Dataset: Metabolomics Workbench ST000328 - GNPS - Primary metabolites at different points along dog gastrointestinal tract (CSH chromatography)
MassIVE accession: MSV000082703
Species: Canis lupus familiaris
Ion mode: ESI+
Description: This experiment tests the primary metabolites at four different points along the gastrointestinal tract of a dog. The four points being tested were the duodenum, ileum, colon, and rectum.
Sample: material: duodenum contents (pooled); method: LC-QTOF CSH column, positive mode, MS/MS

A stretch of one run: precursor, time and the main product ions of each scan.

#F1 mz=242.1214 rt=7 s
mz:
71.0899,106.0635,106.1007,106.1215,134.0468,134.0800,135.0289,161.0213,168.0521,186.0671,200.1227,200.1858,216.0176,231.9050
abundance:
14,100,10,9,27,15,8,5,29,19,22,5,5,9

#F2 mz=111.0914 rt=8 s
mz:
47.8887,56.0462,56.0981,62.2663,64.9646,74.1973,80.2173,85.4850,90.2406,99.7943
abundance:
10,100,14,9,17,9,9,12,9,21

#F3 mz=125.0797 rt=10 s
mz:
42.0335,96.8564,99.0160
abundance:
100,51,19

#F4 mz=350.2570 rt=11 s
mz:
83.9222,87.0633,87.1029,115.0922,123.0904,132.9676,152.8482,169.0124,171.1037,214.2485,260.7911,293.6867,312.1797
abundance:
9,100,21,44,9,11,10,9,41,10,14,13,16

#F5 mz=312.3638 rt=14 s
mz:
58.0130,69.0675,72.0854,143.1708,220.8816,229.8494,296.0142
abundance:
7,100,23,7,11,7,7

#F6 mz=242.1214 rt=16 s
mz:
57.0686,67.0740,106.0631,120.9710,123.0252,124.9582,157.1242,160.9270,167.1000,197.1502,198.0975,206.0986,208.2127,228.9470
abundance:
29,13,100,9,17,6,7,7,43,13,9,36,12,10

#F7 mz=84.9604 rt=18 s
mz:
40.9684,68.0479,68.0743,80.0386,81.8666
abundance:
17,100,17,9,9

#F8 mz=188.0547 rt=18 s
mz:
40.9972,43.0163,83.0584,93.0590,93.0926,104.9552,106.0583,106.0930,123.0423,138.9478,146.9790,173.0394,188.0566
abundance:
7,18,100,74,15,29,9,10,13,8,15,22,91

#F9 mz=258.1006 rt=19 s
mz:
106.0634,118.0679,132.9205,176.0701,240.2356,245.7465
abundance:
100,9,19,16,31,9

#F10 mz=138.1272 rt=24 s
mz:
42.0322,54.0345,54.0499,79.0792,81.0587,81.0978,82.0619,93.0473,96.0782,115.0682,116.8918,121.1037,135.9178
abundance:
42,61,12,6,43,9,100,31,14,7,9,15,7

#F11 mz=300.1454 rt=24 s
mz:
43.0092,45.0346,70.0672,70.0993,93.0596,106.0752,159.0752,165.1011,190.9540,196.0168,201.0990,236.1094,282.1387,296.9590
abundance:
28,22,77,23,55,80,77,71,24,26,100,23,25,20

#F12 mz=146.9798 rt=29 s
mz:
64.9264,64.9544,64.9737,87.0455,87.0660,102.0105,118.8448,129.1722,136.0181
abundance:
100,15,9,13,35,9,8,6,7
